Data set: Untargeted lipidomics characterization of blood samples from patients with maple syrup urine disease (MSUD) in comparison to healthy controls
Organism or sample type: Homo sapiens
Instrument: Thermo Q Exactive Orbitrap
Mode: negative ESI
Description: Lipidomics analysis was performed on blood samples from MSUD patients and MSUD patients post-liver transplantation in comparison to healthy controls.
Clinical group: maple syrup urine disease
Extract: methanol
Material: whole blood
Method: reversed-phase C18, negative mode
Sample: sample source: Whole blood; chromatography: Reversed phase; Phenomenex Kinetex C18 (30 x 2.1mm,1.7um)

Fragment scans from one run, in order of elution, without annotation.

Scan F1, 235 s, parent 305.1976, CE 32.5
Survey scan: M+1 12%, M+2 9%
59.0123 (0.312),
141.0158 (0.211),
219.0874 (1.000),
289.1660 (0.580),
305.1975 (0.875)

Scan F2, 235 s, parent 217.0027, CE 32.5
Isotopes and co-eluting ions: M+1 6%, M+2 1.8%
59.0123 (1.000),
61.9868 (0.105),
170.8866 (0.063),
174.9914 (0.393),
217.0025 (0.254)

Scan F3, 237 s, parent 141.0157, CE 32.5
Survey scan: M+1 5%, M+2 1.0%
59.0123 (1.000)

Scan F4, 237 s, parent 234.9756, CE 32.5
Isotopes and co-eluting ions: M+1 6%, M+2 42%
59.0123 (1.000),
207.9515 (0.046)

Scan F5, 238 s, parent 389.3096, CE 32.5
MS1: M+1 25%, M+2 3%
59.0123 (1.000)

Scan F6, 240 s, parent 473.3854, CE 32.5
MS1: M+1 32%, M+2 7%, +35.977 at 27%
59.0122 (0.210),
121.0287 (0.079),
141.0401 (0.086),
173.9043 (0.090),
219.0873 (0.550),
283.7762 (0.091),
357.8191 (0.090),
364.7043 (0.101),
387.2764 (0.243),
457.3543 (0.430),
473.3857 (1.000)

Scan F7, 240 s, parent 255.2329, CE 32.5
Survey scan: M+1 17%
255.2327 (1.000)

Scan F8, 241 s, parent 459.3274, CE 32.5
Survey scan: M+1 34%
51.0353 (0.018),
51.0373 (0.049),
59.0121 (0.022),
80.9556 (0.020),
134.1716 (0.025),
194.0769 (0.022),
199.9857 (0.023),
266.0658 (0.021),
304.3145 (0.026),
459.3271 (1.000)

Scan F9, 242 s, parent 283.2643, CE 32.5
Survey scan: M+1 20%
283.2642 (1.000)

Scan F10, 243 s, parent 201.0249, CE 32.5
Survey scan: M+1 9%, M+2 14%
59.0123 (1.000),
87.0072 (0.069),
157.0344 (0.079),
201.0247 (0.209)

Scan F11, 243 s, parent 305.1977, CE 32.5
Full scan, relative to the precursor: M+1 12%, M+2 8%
59.0122 (0.305),
141.0157 (0.312),
163.0783 (0.064),
169.8400 (0.044),
175.0194 (0.051),
203.0556 (0.076),
219.0874 (0.977),
219.1093 (0.054),
227.8894 (0.041),
289.1665 (0.526),
305.1972 (1.000)

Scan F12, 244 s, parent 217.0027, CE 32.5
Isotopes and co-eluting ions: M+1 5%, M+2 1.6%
59.0123 (1.000),
61.9868 (0.113),
170.8862 (0.063),
174.9915 (0.408),
217.0025 (0.286)

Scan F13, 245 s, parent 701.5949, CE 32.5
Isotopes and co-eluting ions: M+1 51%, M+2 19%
59.0123 (1.000),
130.8703 (0.089),
247.3094 (0.103),
272.3316 (0.114),
272.9174 (0.086),
387.2766 (0.282),
508.5763 (0.104),
641.5732 (0.479),
655.2696 (0.104)

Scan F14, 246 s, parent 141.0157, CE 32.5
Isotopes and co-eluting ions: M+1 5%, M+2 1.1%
59.0123 (1.000)

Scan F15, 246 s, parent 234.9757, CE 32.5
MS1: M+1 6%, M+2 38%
59.0123 (1.000),
207.9512 (0.068)

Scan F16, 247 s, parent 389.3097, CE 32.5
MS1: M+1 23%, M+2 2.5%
59.0123 (1.000)

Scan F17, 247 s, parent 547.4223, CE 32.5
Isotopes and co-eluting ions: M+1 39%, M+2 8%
59.0123 (1.000),
84.3721 (0.044),
91.5644 (0.063),
108.5360 (0.051),
110.7339 (0.054),
121.4559 (0.052),
169.1199 (0.056),
178.1754 (0.067),
295.5356 (0.057)

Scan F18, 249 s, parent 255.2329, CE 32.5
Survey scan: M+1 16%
255.2328 (1.000),
255.2879 (0.007)

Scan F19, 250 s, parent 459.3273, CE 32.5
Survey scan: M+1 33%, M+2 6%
51.0373 (0.044),
115.0415 (0.020),
253.8813 (0.019),
459.3272 (1.000)

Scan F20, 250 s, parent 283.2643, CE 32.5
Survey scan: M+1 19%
283.1378 (0.008),
283.2641 (1.000)

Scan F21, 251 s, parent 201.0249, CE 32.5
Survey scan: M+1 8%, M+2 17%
59.0123 (1.000),
87.0073 (0.086),
157.0345 (0.089),
159.0137 (0.041),
201.0248 (0.205)

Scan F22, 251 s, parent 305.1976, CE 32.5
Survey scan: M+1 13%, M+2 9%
59.0123 (0.310),
141.0154 (0.189),
219.0874 (1.000),
232.8068 (0.045),
289.1660 (0.593),
305.1971 (0.935)

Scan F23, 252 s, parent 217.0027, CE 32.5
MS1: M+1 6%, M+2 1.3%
59.0122 (1.000),
61.9868 (0.098),
170.8861 (0.056),
174.9914 (0.436),
217.0025 (0.254)

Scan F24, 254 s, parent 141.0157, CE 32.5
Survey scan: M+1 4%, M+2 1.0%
59.0123 (1.000)

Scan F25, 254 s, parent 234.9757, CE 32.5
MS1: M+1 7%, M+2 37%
59.0123 (1.000),
207.9521 (0.061)

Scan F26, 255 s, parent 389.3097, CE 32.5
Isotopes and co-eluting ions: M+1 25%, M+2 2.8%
59.0123 (1.000)

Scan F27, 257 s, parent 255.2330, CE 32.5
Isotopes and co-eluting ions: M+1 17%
255.1903 (0.008),
255.2328 (1.000),
255.2879 (0.007)

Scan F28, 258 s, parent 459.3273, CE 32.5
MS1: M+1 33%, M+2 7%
51.0373 (0.041),
59.0122 (0.022),
62.9611 (0.017),
135.1335 (0.022),
139.9801 (0.019),
250.0819 (0.022),
459.3271 (1.000)

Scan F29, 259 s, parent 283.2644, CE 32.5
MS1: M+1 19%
201.0241 (0.005),
283.2641 (1.000)

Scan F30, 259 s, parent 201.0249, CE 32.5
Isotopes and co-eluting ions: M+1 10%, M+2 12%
59.0123 (1.000),
87.0072 (0.127),
113.0595 (0.044),
157.0343 (0.091),
201.0246 (0.193)

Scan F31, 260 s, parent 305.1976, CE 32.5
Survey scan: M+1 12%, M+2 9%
59.0123 (0.349),
101.1267 (0.057),
141.0155 (0.216),
219.0872 (1.000),
289.1657 (0.500),
305.1970 (0.717)

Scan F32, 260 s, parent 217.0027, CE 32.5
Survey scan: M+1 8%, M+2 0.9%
59.0123 (1.000),
61.9867 (0.094),
170.8867 (0.052),
174.9915 (0.351),
217.0027 (0.280)

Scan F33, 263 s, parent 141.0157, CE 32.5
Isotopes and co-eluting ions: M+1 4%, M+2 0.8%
59.0123 (1.000)

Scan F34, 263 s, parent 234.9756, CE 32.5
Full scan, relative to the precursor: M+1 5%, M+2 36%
59.0123 (1.000),
207.9512 (0.054)

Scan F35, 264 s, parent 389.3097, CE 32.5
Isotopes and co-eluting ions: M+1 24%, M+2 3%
59.0123 (1.000)

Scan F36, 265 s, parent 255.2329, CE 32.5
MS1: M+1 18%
255.1912 (0.007),
255.2327 (1.000)

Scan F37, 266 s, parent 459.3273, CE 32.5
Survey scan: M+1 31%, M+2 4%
51.0373 (0.042),
57.9983 (0.021),
121.9105 (0.025),
240.9766 (0.031),
343.8440 (0.027),
459.3274 (1.000)

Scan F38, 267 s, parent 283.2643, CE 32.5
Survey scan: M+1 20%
59.0122 (0.005),
223.0278 (0.009),
283.2642 (1.000)

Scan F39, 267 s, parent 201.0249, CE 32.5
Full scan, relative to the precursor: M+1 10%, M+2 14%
59.0123 (1.000),
87.0072 (0.107),
157.0344 (0.090),
201.0247 (0.218)

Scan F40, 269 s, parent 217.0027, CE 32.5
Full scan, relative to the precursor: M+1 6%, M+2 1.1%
59.0123 (1.000),
61.9867 (0.102),
170.8863 (0.047),
174.9914 (0.419),
217.0022 (0.234)

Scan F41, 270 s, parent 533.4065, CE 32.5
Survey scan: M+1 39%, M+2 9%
59.0123 (1.000),
219.0874 (0.152),
308.9981 (0.041),
328.3629 (0.047),
387.2745 (0.082),
457.3539 (0.116),
473.3855 (0.495)

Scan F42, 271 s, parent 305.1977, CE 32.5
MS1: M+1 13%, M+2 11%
50.9598 (0.068),
53.8919 (0.062),
59.0122 (0.442),
59.0776 (0.058),
141.0160 (0.381),
219.0874 (1.000),
289.1664 (0.601),
305.1959 (0.798)

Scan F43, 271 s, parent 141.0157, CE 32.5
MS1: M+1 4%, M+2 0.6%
59.0123 (1.000)

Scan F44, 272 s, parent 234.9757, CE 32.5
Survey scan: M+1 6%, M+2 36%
59.0123 (1.000),
207.9520 (0.068)

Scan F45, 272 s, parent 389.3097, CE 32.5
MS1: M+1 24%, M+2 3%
59.0122 (1.000)

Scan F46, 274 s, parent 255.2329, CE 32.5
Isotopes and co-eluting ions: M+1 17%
255.1765 (0.005),
255.1900 (0.007),
255.2327 (1.000),
255.2875 (0.007)

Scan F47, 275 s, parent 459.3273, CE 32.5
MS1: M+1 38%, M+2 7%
51.0373 (0.054),
88.9486 (0.020),
130.1310 (0.021),
144.8815 (0.020),
163.0462 (0.026),
168.9986 (0.023),
261.2242 (0.024),
300.9177 (0.027),
322.8473 (0.024),
438.8943 (0.024),
459.3270 (1.000)

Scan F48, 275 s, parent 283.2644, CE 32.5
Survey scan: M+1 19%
283.1381 (0.011),
283.2642 (1.000)

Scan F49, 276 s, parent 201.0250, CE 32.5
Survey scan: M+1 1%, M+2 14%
59.0123 (1.000),
87.0072 (0.125),
157.0346 (0.060),
201.0250 (0.222)

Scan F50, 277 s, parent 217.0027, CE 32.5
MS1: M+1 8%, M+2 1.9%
59.0123 (1.000),
61.9867 (0.115),
170.8864 (0.066),
174.9915 (0.432),
217.0024 (0.281)

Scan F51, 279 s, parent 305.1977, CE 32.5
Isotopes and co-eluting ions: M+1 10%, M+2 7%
59.0123 (0.630),
141.0156 (0.325),
163.0784 (0.076),
219.0873 (1.000),
289.1653 (0.446),
305.1959 (0.784)

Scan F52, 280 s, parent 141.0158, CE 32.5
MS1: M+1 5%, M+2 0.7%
59.0123 (1.000)

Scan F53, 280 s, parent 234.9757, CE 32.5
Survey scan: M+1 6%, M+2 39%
59.0123 (1.000),
207.9518 (0.062)

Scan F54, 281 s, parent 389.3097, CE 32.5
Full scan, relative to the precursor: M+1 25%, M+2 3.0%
59.0123 (1.000)

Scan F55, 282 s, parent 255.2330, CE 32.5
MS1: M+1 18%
255.1900 (0.007),
255.2328 (1.000)

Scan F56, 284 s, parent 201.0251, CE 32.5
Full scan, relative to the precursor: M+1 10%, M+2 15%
59.0123 (1.000),
157.0345 (0.069),
201.0247 (0.215)

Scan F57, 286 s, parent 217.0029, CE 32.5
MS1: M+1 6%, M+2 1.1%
59.0123 (1.000),
132.9808 (0.042),
174.9916 (0.467),
217.0031 (0.257)

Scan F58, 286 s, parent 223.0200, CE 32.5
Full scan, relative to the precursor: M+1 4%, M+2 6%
59.0122 (1.000),
64.9185 (0.065),
141.0157 (0.404),
189.1084 (0.066)

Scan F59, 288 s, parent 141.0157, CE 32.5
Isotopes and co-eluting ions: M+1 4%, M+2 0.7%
59.0123 (1.000)

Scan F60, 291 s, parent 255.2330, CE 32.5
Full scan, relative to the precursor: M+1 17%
255.2328 (1.000),
255.2878 (0.007)

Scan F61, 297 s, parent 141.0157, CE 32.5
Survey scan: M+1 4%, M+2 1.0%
59.0122 (1.000)

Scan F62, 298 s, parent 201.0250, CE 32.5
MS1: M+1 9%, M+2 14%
59.0123 (1.000),
99.9245 (0.040),
157.0346 (0.100),
158.8919 (0.139),
201.0248 (0.266)

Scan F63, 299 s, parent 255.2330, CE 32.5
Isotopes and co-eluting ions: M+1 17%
255.2328 (1.000)
